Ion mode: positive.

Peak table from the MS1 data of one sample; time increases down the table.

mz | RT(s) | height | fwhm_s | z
698.603 | 963 | 7.7e1 | 7 | -
649.622 | 963 | 7.7e1 | 9 | -
484.482 | 963 | 7.6e1 | 6 | -
448.371 | 963 | 7.0e1 | 11 | -
671.575 | 963 | 6.2e1 | 4 | -
681.422 | 963 | 5.4e1 | 8 | -
570.575 | 963 | 5.1e1 | 5 | -
704.511 | 963 | 3.8e1 | 3 | -
605.555 | 964 | 1.2e2 | 25 | -
656.558 | 964 | 1.1e2 | 3 | -
519.448 | 964 | 1.1e2 | 42 | -
589.529 | 964 | 1.0e2 | 4 | -
479.410 | 964 | 1.0e2 | 5 | -
545.452 | 964 | 1.0e2 | 5 | -
557.450 | 964 | 9.6e1 | 5 | -
664.640 | 964 | 8.6e1 | 6 | 1
501.393 | 964 | 7.8e1 | 4 | -
623.604 | 964 | 7.4e1 | 9 | -
700.540 | 964 | 7.4e1 | 5 | -
429.315 | 964 | 7.0e1 | 10 | -
541.431 | 964 | 6.0e1 | 4 | -
284.905 | 964 | 5.7e1 | 9 | -
564.413 | 964 | 5.5e1 | 3 | -
639.620 | 964 | 4.9e1 | 4 | -
420.350 | 964 | 4.3e1 | 5 | -
368.295 | 964 | 3.9e1 | 8 | -
438.377 | 965 | 1.4e2 | 10 | -
646.592 | 965 | 1.3e2 | 6 | -
468.439 | 965 | 1.1e2 | 3 | 1
477.394 | 965 | 1.0e2 | 4 | -
599.480 | 965 | 9.0e1 | 5 | -
182.963 | 965 | 8.1e1 | 17 | -
515.407 | 965 | 7.2e1 | 12 | -
672.619 | 965 | 7.0e1 | 7 | -
217.101 | 965 | 4.8e1 | 4 | -
707.464 | 965 | 4.7e1 | 6 | -
733.534 | 965 | 4.4e1 | 5 | -
428.403 | 965 | 3.9e1 | 3 | -
653.661 | 965 | 3.7e1 | 8 | -
648.616 | 965 | 1.2e2 | 12 | -
571.453 | 965 | 1.1e2 | 8 | -
617.555 | 965 | 1.1e2 | 16 | -
335.269 | 965 | 1.0e2 | 5 | -
505.434 | 965 | 1.0e2 | 10 | -
463.382 | 965 | 8.7e1 | 10 | -
450.394 | 965 | 8.6e1 | 5 | -
486.385 | 965 | 6.6e1 | 9 | -
712.600 | 965 | 6.3e1 | 4 | -
527.518 | 965 | 6.2e1 | 10 | -
542.546 | 965 | 6.2e1 | 8 | -
469.355 | 965 | 6.1e1 | 4 | -
419.317 | 965 | 6.1e1 | 5 | -
790.574 | 965 | 4.8e1 | 5 | -
631.465 | 965 | 3.5e1 | 8 | -
612.520 | 966 | 1.4e2 | 9 | -
443.325 | 966 | 9.6e1 | 28 | -
485.473 | 966 | 4.7e1 | 12 | -
498.382 | 966 | 1.2e2 | 6 | -
525.502 | 966 | 1.2e2 | 4 | -
644.585 | 966 | 1.1e2 | 11 | -
597.491 | 966 | 7.3e1 | 6 | -
415.288 | 966 | 7.2e1 | 8 | -
699.585 | 966 | 5.6e1 | 4 | -
338.337 | 966 | 5.6e1 | 6 | -
434.355 | 966 | 5.5e1 | 10 | -
625.620 | 966 | 5.3e1 | 2 | -
355.291 | 966 | 5.2e1 | 4 | -
700.653 | 966 | 5.2e1 | 3 | -
352.301 | 966 | 5.2e1 | 4 | -
472.365 | 966 | 5.1e1 | 6 | -
395.339 | 966 | 3.5e1 | 5 | -
498.388 | 967 | 1.2e2 | 11 | -
656.545 | 967 | 1.1e2 | 3 | -
559.474 | 967 | 9.2e1 | 15 | -
380.313 | 967 | 7.2e1 | 7 | -
462.380 | 967 | 6.5e1 | 8 | -
408.916 | 967 | 3.6e1 | 5 | -
628.544 | 967 | 1.3e2 | 15 | -
575.506 | 967 | 1.2e2 | 10 | -
544.460 | 967 | 1.1e2 | 33 | -
670.581 | 967 | 9.4e1 | 4 | -
638.636 | 967 | 8.9e1 | 5 | -
467.409 | 967 | 8.8e1 | 4 | -
645.587 | 967 | 8.2e1 | 3 | -
451.383 | 967 | 7.9e1 | 14 | -
462.388 | 967 | 7.2e1 | 10 | -
659.494 | 967 | 6.9e1 | 6 | -
409.349 | 967 | 5.7e1 | 7 | -
445.315 | 968 | 1.4e2 | 27 | -
603.537 | 968 | 1.2e2 | 6 | -
674.639 | 968 | 8.9e1 | 3 | -
399.297 | 968 | 8.3e1 | 8 | -
688.647 | 968 | 6.6e1 | 10 | -
668.585 | 968 | 6.1e1 | 10 | -
217.106 | 968 | 5.2e1 | 5 | -
652.548 | 968 | 4.5e1 | 7 | -
705.470 | 968 | 3.9e1 | 5 | -
420.338 | 968 | 3.5e1 | 3 | -
410.344 | 968 | 1.4e2 | 4 | -
596.582 | 968 | 1.3e2 | 17 | -
650.629 | 968 | 1.2e2 | 17 | -
498.485 | 968 | 1.2e2 | 18 | -
453.391 | 968 | 9.9e1 | 7 | -
481.432 | 968 | 9.5e1 | 15 | -
461.366 | 968 | 8.3e1 | 15 | -
541.528 | 968 | 7.8e1 | 5 | -
501.388 | 968 | 7.6e1 | 3 | -
397.331 | 968 | 7.4e1 | 16 | -
140.996 | 968 | 6.4e1 | 19 | -
660.472 | 968 | 6.0e1 | 4 | -
696.601 | 968 | 5.9e1 | 5 | -
365.283 | 968 | 5.8e1 | 11 | -
500.506 | 968 | 5.2e1 | 7 | -
716.530 | 968 | 5.2e1 | 3 | -
511.376 | 968 | 4.6e1 | 4 | -
389.269 | 968 | 4.4e1 | 4 | -
920.693 | 968 | 3.9e1 | 7 | -
494.802 | 968 | 3.5e1 | 7 | -
703.528 | 969 | 6.4e1 | 4 | -
621.396 | 969 | 3.6e1 | 6 | -
621.583 | 969 | 1.0e2 | 6 | -
499.391 | 969 | 8.2e1 | 9 | -
435.349 | 969 | 7.8e1 | 6 | -
690.663 | 969 | 7.2e1 | 6 | -
514.412 | 969 | 7.1e1 | 26 | -
448.364 | 969 | 6.4e1 | 9 | -
349.278 | 969 | 4.9e1 | 9 | -
458.349 | 969 | 4.9e1 | 5 | -
715.551 | 969 | 4.6e1 | 7 | -
678.224 | 969 | 4.1e1 | 10 | -
581.558 | 970 | 1.3e2 | 14 | -
441.352 | 970 | 1.3e2 | 5 | -
685.501 | 970 | 1.2e2 | 15 | -
466.409 | 970 | 1.1e2 | 4 | -
589.529 | 970 | 1.1e2 | 5 | -
459.339 | 970 | 9.3e1 | 13 | -
676.644 | 970 | 8.4e1 | 6 | -
633.590 | 970 | 8.3e1 | 7 | -
568.445 | 970 | 7.9e1 | 10 | -
616.446 | 970 | 7.4e1 | 5 | -
475.383 | 970 | 7.3e1 | 11 | -
433.343 | 970 | 6.9e1 | 4 | -
291.247 | 970 | 6.2e1 | 17 | -
651.627 | 970 | 5.4e1 | 5 | -
349.284 | 970 | 3.9e1 | 4 | -
678.236 | 970 | 3.7e1 | 14 | -
591.542 | 970 | 1.4e2 | 37 | -
634.596 | 970 | 1.4e2 | 5 | -
410.339 | 970 | 1.3e2 | 3 | -
525.498 | 970 | 1.3e2 | 16 | -
529.415 | 970 | 1.3e2 | 6 | -
509.465 | 970 | 1.2e2 | 10 | -
507.445 | 970 | 1.2e2 | 10 | -
595.571 | 970 | 1.1e2 | 6 | -
512.397 | 970 | 1.1e2 | 6 | -
561.499 | 970 | 9.6e1 | 5 | -
703.518 | 970 | 7.1e1 | 5 | -
675.628 | 970 | 4.7e1 | 7 | -
674.490 | 970 | 4.3e1 | 5 | -
609.483 | 970 | 4.0e1 | 6 | -
527.415 | 971 | 9.8e1 | 14 | -
477.401 | 971 | 9.4e1 | 24 | -
463.384 | 971 | 9.0e1 | 22 | -
488.396 | 971 | 8.5e1 | 6 | -
447.355 | 971 | 8.3e1 | 5 | -
641.556 | 971 | 7.9e1 | 6 | -
515.416 | 971 | 7.7e1 | 5 | -
425.363 | 971 | 7.6e1 | 10 | -
637.619 | 971 | 7.0e1 | 5 | -
377.288 | 971 | 7.0e1 | 6 | -
663.450 | 971 | 6.0e1 | 7 | -
663.632 | 971 | 5.2e1 | 15 | -
751.487 | 971 | 4.7e1 | 3 | -
697.576 | 971 | 4.5e1 | 3 | -
487.361 | 971 | 1.0e2 | 5 | -
629.526 | 971 | 1.0e2 | 8 | -
635.593 | 971 | 1.0e2 | 3 | -
447.349 | 971 | 9.9e1 | 16 | -
503.411 | 971 | 9.4e1 | 3 | -
380.318 | 971 | 8.3e1 | 11 | -
436.364 | 971 | 7.5e1 | 14 | -
574.397 | 971 | 6.7e1 | 5 | -
704.670 | 971 | 5.7e1 | 7 | -
319.294 | 971 | 5.6e1 | 5 | -
689.512 | 971 | 4.8e1 | 5 | -
514.525 | 971 | 4.4e1 | 5 | -
424.355 | 972 | 1.2e2 | 41 | -
423.343 | 972 | 1.1e2 | 33 | -
664.637 | 972 | 9.5e1 | 6 | -
585.475 | 972 | 9.1e1 | 3 | -
672.622 | 972 | 8.0e1 | 5 | 1
610.499 | 972 | 5.2e1 | 3 | -
702.674 | 972 | 4.3e1 | 3 | -
795.511 | 972 | 3.6e1 | 6 | -
461.261 | 972 | 3.5e1 | 8 | -
531.412 | 972 | 1.4e2 | 6 | -
662.622 | 972 | 9.8e1 | 7 | -
337.324 | 972 | 7.0e1 | 4 | -
338.332 | 972 | 6.1e1 | 5 | -
528.531 | 972 | 5.4e1 | 10 | -
716.532 | 972 | 5.4e1 | 5 | -
141.983 | 972 | 5.1e1 | 13 | -
744.548 | 972 | 4.0e1 | 7 | -
466.417 | 973 | 1.3e2 | 13 | -
539.507 | 973 | 1.2e2 | 7 | -
512.392 | 973 | 1.1e2 | 3 | -
686.506 | 973 | 8.1e1 | 6 | -
698.595 | 973 | 6.4e1 | 4 | -
666.665 | 973 | 5.7e1 | 4 | -
103.957 | 973 | 5.1e1 | 75 | -
687.521 | 973 | 5.1e1 | 6 | -
611.604 | 973 | 5.0e1 | 4 | -
284.909 | 973 | 4.4e1 | 5 | -
751.500 | 973 | 4.3e1 | 6 | -
215.124 | 973 | 4.2e1 | 11 | -
341.275 | 973 | 3.8e1 | 5 | -
537.499 | 973 | 1.4e2 | 3 | -
533.460 | 973 | 1.0e2 | 10 | -
479.416 | 973 | 9.2e1 | 16 | -
435.350 | 973 | 8.7e1 | 11 | -
415.292 | 973 | 8.0e1 | 10 | -
654.564 | 973 | 7.7e1 | 5 | -
469.427 | 973 | 6.7e1 | 6 | -
429.307 | 973 | 6.7e1 | 10 | -
433.335 | 973 | 6.6e1 | 14 | -
407.328 | 973 | 5.5e1 | 35 | -
403.296 | 973 | 4.2e1 | 14 | -
593.555 | 974 | 1.4e2 | 10 | -
646.599 | 974 | 1.2e2 | 9 | -
571.460 | 974 | 1.2e2 | 7 | -
545.452 | 974 | 1.2e2 | 12 | -
624.604 | 974 | 1.1e2 | 7 | -
598.497 | 974 | 1.0e2 | 9 | -
467.410 | 974 | 9.2e1 | 6 | -
569.559 | 974 | 8.6e1 | 4 | -
659.489 | 974 | 7.0e1 | 6 | -
555.443 | 974 | 6.5e1 | 12 | -
394.331 | 974 | 5.8e1 | 11 | -
554.430 | 974 | 5.2e1 | 5 | -
409.341 | 974 | 4.8e1 | 4 | -
195.122 | 974 | 3.7e1 | 16 | -
485.374 | 974 | 1.2e2 | 24 | -
610.606 | 974 | 9.9e1 | 8 | -
487.368 | 974 | 9.6e1 | 5 | -
597.486 | 974 | 7.5e1 | 5 | -
541.526 | 974 | 7.5e1 | 5 | -
672.501 | 974 | 5.9e1 | 3 | -
692.666 | 974 | 5.8e1 | 6 | -
434.363 | 974 | 3.9e1 | 3 | -
381.316 | 974 | 3.7e1 | 4 | -
630.569 | 975 | 1.4e2 | 33 | -
445.310 | 975 | 1.2e2 | 7 | -
558.483 | 975 | 1.0e2 | 5 | -
599.498 | 975 | 9.8e1 | 5 | -
644.584 | 975 | 9.7e1 | 4 | -
674.629 | 975 | 9.0e1 | 12 | -
437.367 | 975 | 8.6e1 | 25 | -
470.447 | 975 | 7.0e1 | 7 | -
533.350 | 975 | 6.0e1 | 11 | -
704.517 | 975 | 4.9e1 | 3 | -
586.515 | 975 | 1.0e2 | 5 | -
583.573 | 975 | 7.1e1 | 6 | -
513.503 | 975 | 6.2e1 | 3 | -
457.338 | 975 | 4.9e1 | 7 | -
392.298 | 975 | 4.7e1 | 8 | -
654.192 | 976 | 1.3e2 | 3 | -
355.062 | 976 | 1.3e2 | 4 | -
539.516 | 976 | 1.1e2 | 10 | -
655.190 | 976 | 9.6e1 | 2 | -
435.355 | 976 | 7.8e1 | 6 | -
453.398 | 976 | 7.3e1 | 3 | -
355.289 | 976 | 5.1e1 | 7 | -
460.370 | 976 | 5.1e1 | 6 | -
652.102 | 976 | 5.1e1 | 4 | -
614.150 | 976 | 5.0e1 | 3 | -
352.301 | 976 | 4.0e1 | 11 | -
758.566 | 976 | 3.8e1 | 6 | -
357.066 | 976 | 3.8e1 | 3 | -
506.448 | 976 | 1.3e2 | 3 | -
529.418 | 976 | 1.2e2 | 5 | -
462.385 | 976 | 7.1e1 | 13 | -
651.636 | 976 | 5.0e1 | 3 | -
647.195 | 976 | 4.9e1 | 2 | -
702.659 | 976 | 4.6e1 | 2 | -
635.401 | 976 | 4.0e1 | 5 | -
619.418 | 976 | 3.9e1 | 6 | -
697.415 | 977 | 1.4e2 | 6 | -
642.554 | 977 | 1.2e2 | 15 | -
563.516 | 977 | 1.1e2 | 6 | -
336.303 | 977 | 9.3e1 | 6 | -
146.981 | 977 | 9.0e1 | 79 | -
503.415 | 977 | 8.7e1 | 8 | -
599.488 | 977 | 8.0e1 | 4 | -
421.340 | 977 | 7.5e1 | 12 | -
488.388 | 977 | 7.0e1 | 6 | -
540.429 | 977 | 6.6e1 | 5 | -
659.605 | 977 | 5.6e1 | 4 | -
661.623 | 977 | 5.0e1 | 4 | -
673.605 | 977 | 4.1e1 | 4 | -
788.593 | 977 | 3.5e1 | 4 | -
530.440 | 977 | 1.0e2 | 15 | -
366.309 | 977 | 1.0e2 | 17 | -
449.368 | 977 | 9.8e1 | 28 | -
601.514 | 977 | 8.9e1 | 6 | -
638.639 | 977 | 8.6e1 | 5 | -
397.328 | 977 | 6.0e1 | 10 | -
531.421 | 978 | 1.4e2 | 5 | -
646.600 | 978 | 1.2e2 | 13 | -
603.526 | 978 | 1.2e2 | 6 | -
584.478 | 978 | 1.0e2 | 10 | -
569.566 | 978 | 8.8e1 | 12 | -
688.643 | 978 | 6.3e1 | 13 | -
542.542 | 978 | 4.6e1 | 3 | -
598.610 | 978 | 3.7e1 | 5 | -
719.393 | 978 | 3.6e1 | 3 | -
243.877 | 978 | 3.5e1 | 4 | -
589.525 | 978 | 1.0e2 | 4 | -
652.654 | 978 | 7.3e1 | 9 | -
663.448 | 978 | 5.4e1 | 7 | -
747.536 | 978 | 4.9e1 | 6 | -
669.573 | 978 | 4.5e1 | 7 | -
387.258 | 978 | 3.9e1 | 5 | -
547.473 | 979 | 1.3e2 | 22 | -
567.548 | 979 | 1.2e2 | 14 | -
482.451 | 979 | 1.0e2 | 6 | -
481.431 | 979 | 9.5e1 | 8 | -
668.578 | 979 | 7.1e1 | 5 | -
354.284 | 979 | 6.4e1 | 7 | -
605.556 | 979 | 1.2e2 | 12 | -
478.417 | 979 | 1.1e2 | 23 | -
499.383 | 979 | 7.9e1 | 9 | -
461.365 | 979 | 7.6e1 | 4 | -
313.230 | 979 | 6.9e1 | 28 | -
726.610 | 979 | 4.9e1 | 5 | -
500.499 | 979 | 4.5e1 | 9 | -
577.369 | 979 | 4.1e1 | 8 | -
459.343 | 980 | 9.4e1 | 4 | -
516.435 | 980 | 8.0e1 | 8 | -
690.654 | 980 | 6.7e1 | 5 | -
541.533 | 980 | 6.4e1 | 15 | -
555.444 | 980 | 5.7e1 | 4 | -
471.352 | 980 | 5.5e1 | 8 | -
597.591 | 980 | 5.2e1 | 6 | -
969.623 | 980 | 4.7e1 | 5 | -
621.392 | 980 | 4.4e1 | 5 | -
379.297 | 980 | 1.1e2 | 19 | -
601.502 | 980 | 1.1e2 | 4 | -
589.518 | 980 | 1.1e2 | 3 | -
559.463 | 980 | 1.0e2 | 3 | -
676.645 | 980 | 9.4e1 | 10 | -
527.414 | 980 | 9.3e1 | 4 | -
473.346 | 980 | 8.7e1 | 4 | -
515.412 | 980 | 7.2e1 | 6 | -
439.376 | 980 | 7.1e1 | 4 | -
448.365 | 980 | 6.9e1 | 6 | -
528.531 | 980 | 4.9e1 | 6 | -
434.360 | 980 | 4.2e1 | 4 | -
718.695 | 980 | 3.7e1 | 5 | -
636.615 | 981 | 1.2e2 | 7 | -
537.501 | 981 | 1.1e2 | 3 | -
521.456 | 981 | 1.1e2 | 5 | -
585.478 | 981 | 1.0e2 | 8 | -
377.292 | 981 | 8.2e1 | 26 | -
654.561 | 981 | 7.8e1 | 5 | -
641.540 | 981 | 7.0e1 | 4 | -
644.469 | 981 | 6.4e1 | 10 | -
696.599 | 981 | 6.2e1 | 5 | -
556.560 | 981 | 6.2e1 | 9 | -
367.308 | 981 | 5.4e1 | 5 | -
355.284 | 981 | 5.2e1 | 4 | -
368.301 | 981 | 5.2e1 | 6 | -
542.555 | 981 | 4.8e1 | 4 | -
744.549 | 981 | 4.5e1 | 7 | -
381.314 | 981 | 4.1e1 | 8 | -
358.253 | 981 | 3.8e1 | 6 | -
438.372 | 981 | 1.3e2 | 35 | -
656.550 | 981 | 1.3e2 | 4 | -
595.578 | 981 | 1.0e2 | 6 | -
453.393 | 981 | 9.2e1 | 8 | -
463.391 | 981 | 8.6e1 | 5 | -
651.626 | 981 | 5.8e1 | 3 | -
834.600 | 981 | 5.4e1 | 4 | 1
964.689 | 981 | 5.3e1 | 6 | -
660.483 | 981 | 5.2e1 | 5 | -
513.505 | 981 | 5.2e1 | 4 | -
742.670 | 981 | 3.5e1 | 5 | -
357.257 | 982 | 1.2e2 | 8 | -
881.580 | 982 | 1.2e2 | 9 | 1
920.658 | 982 | 1.2e2 | 10 | -
648.609 | 982 | 1.2e2 | 5 | -
504.430 | 982 | 1.0e2 | 7 | -
465.396 | 982 | 9.9e1 | 5 | -
503.405 | 982 | 9.5e1 | 8 | -
925.617 | 982 | 8.7e1 | 9 | 1
425.365 | 982 | 8.4e1 | 10 | -
613.505 | 982 | 8.3e1 | 8 | -
468.438 | 982 | 7.9e1 | 5 | -
499.392 | 982 | 7.5e1 | 7 | -
645.582 | 982 | 6.1e1 | 4 | -
426.379 | 982 | 6.0e1 | 11 | -
